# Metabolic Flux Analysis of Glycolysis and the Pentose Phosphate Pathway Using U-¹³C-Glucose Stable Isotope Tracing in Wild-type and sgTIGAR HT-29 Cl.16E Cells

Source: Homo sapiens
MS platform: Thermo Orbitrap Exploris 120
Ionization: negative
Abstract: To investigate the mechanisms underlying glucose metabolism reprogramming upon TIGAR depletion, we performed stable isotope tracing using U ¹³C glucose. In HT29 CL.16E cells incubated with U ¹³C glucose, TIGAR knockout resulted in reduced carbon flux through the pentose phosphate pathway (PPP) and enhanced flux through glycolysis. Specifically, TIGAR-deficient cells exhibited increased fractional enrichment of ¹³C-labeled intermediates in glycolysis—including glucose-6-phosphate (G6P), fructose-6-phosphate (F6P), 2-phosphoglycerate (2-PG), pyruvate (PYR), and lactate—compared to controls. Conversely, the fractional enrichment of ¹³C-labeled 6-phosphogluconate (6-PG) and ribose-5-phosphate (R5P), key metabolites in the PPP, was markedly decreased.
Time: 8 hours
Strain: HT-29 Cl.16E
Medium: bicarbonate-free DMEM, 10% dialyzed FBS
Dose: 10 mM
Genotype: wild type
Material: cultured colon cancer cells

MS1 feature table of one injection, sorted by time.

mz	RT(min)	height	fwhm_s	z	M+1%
150.0310	5.61	3.9e5	2	-	-
146.9660	5.62	8.0e5	1	-	-
308.0760	5.62	7.8e5	3	-	-
300.0490	5.62	3.8e5	3	-	-
306.0693	5.62	2.0e5	2	-	-
154.0622	5.63	2.1e5	4	-	-
194.9059	5.63	1.1e6	4	-	-
387.0262	5.63	2.4e5	4	-	-
379.0860	5.63	2.3e5	4	2	34
340.0429	5.64	1.8e5	2	-	-
318.0611	5.64	1.0e6	2	-	-
319.0644	5.64	5.5e5	2	-	-
320.0678	5.64	2.5e5	2	-	-
146.9660	5.64	1.8e6	3	-	-
305.0231	5.64	3.3e5	4	-	-
116.9725	5.64	2.7e5	4	-	-
143.9915	5.65	5.2e5	2	-	-
131.0260	5.65	5.1e5	1	-	-
151.0433	5.66	6.6e5	1	-	-
354.0312	5.66	1.9e5	2	-	-
149.0366	5.67	1.8e6	2	-	-
131.0261	5.67	1.3e6	1	-	-
168.0431	5.67	7.9e5	2	-	-
152.0467	5.67	5.8e5	2	-	-
132.0293	5.67	4.0e5	2	-	-
282.9578	5.67	3.8e5	1	-	-
134.0361	5.67	3.6e5	2	-	-
133.0143	5.67	1.0e6	2	1	11
150.0400	5.67	6.7e5	2	-	-
133.0328	5.67	6.6e5	2	-	-
193.0262	5.67	5.3e5	1	-	-
135.0210	5.67	3.4e5	1	-	-
136.0244	5.67	2.6e5	2	-	-
85.0295	5.67	2.6e5	2	-	-
554.8230	5.68	8.3e5	1	-	-
576.8052	5.68	4.6e5	1	-	-
234.0287	5.68	4.2e5	1	-	-
112.0121	5.68	2.4e5	1	-	-
238.9104	5.68	2.0e5	1	-	-
426.0127	5.68	6.8e5	1	-	-
453.0181	5.68	4.9e5	1	-	-
168.9812	5.68	4.1e5	1	-	-
232.0130	5.68	3.4e5	1	-	-
136.0074	5.68	2.7e5	1	-	-
194.0298	5.68	2.4e5	1	-	-
124.0074	5.68	1.8e5	1	-	-
431.0293	5.69	8.1e5	1	1	35
393.1086	5.69	4.9e5	2	-	-
280.0616	5.69	7.5e5	2	-	-
275.0448	5.69	4.8e5	2	-	-
521.9833	5.69	4.4e5	3	-	-
610.7994	5.69	4.0e5	3	-	-
179.8844	5.69	3.1e5	2	-	-
552.9585	5.69	2.5e5	1	-	-
390.9003	5.69	1.9e6	5	-	-
488.8771	5.69	1.3e6	3	-	-
330.8793	5.69	7.6e5	4	-	-
298.8583	5.69	4.5e5	4	-	-
608.8360	5.69	3.9e5	4	-	-
338.9887	5.69	3.8e5	5	-	-
684.8309	5.69	3.7e5	2	-	-
527.0000	5.69	3.3e5	2	-	-
300.9092	5.69	3.2e5	3	-	-
258.9265	5.69	3.0e5	4	-	-
115.0222	5.69	2.3e5	7	-	-
244.0405	5.69	2.3e5	2	-	-
316.8690	5.70	1.7e6	5	-	-
412.8697	5.70	1.4e6	4	-	-
345.0088	5.70	1.1e6	8	-	-
202.9323	5.70	7.6e5	4	-	-
586.8541	5.70	5.9e5	4	-	-
160.9297	5.70	3.8e5	4	-	-
706.8126	5.70	3.4e5	4	-	-
296.8822	5.70	2.7e5	4	-	-
294.9275	5.70	2.4e5	4	-	-
196.8917	5.70	2.1e5	2	-	-
201.0709	5.70	1.1e6	4	-	-
397.8897	5.70	5.8e5	3	-	-
804.2178	5.70	3.6e5	2	-	-
606.9466	5.70	2.3e5	2	-	-
474.8126	5.70	1.9e5	4	-	-
434.8641	5.71	1.7e6	8	-	-
534.8048	5.71	6.2e5	4	-	-
556.7865	5.71	4.8e5	3	-	-
232.9024	5.71	4.7e5	5	-	-
654.7635	5.71	4.7e5	4	-	-
178.9727	5.71	4.3e5	7	-	-
518.8450	5.71	2.6e5	4	-	-
618.7854	5.71	2.2e5	4	-	-
554.7788	5.71	2.2e5	4	-	-
196.8981	5.71	2.1e5	3	-	-
416.8502	5.71	5.7e5	4	-	-
318.9198	5.71	5.2e5	4	-	-
203.0741	5.71	3.5e5	3	-	-
218.9327	5.71	2.5e5	5	-	-
782.8073	5.71	2.1e5	2	-	-
652.7561	5.71	2.1e5	3	-	-
458.8099	5.71	1.8e5	5	-	-
924.7484	5.71	1.8e5	5	-	-
296.8948	5.72	1.3e6	5	-	-
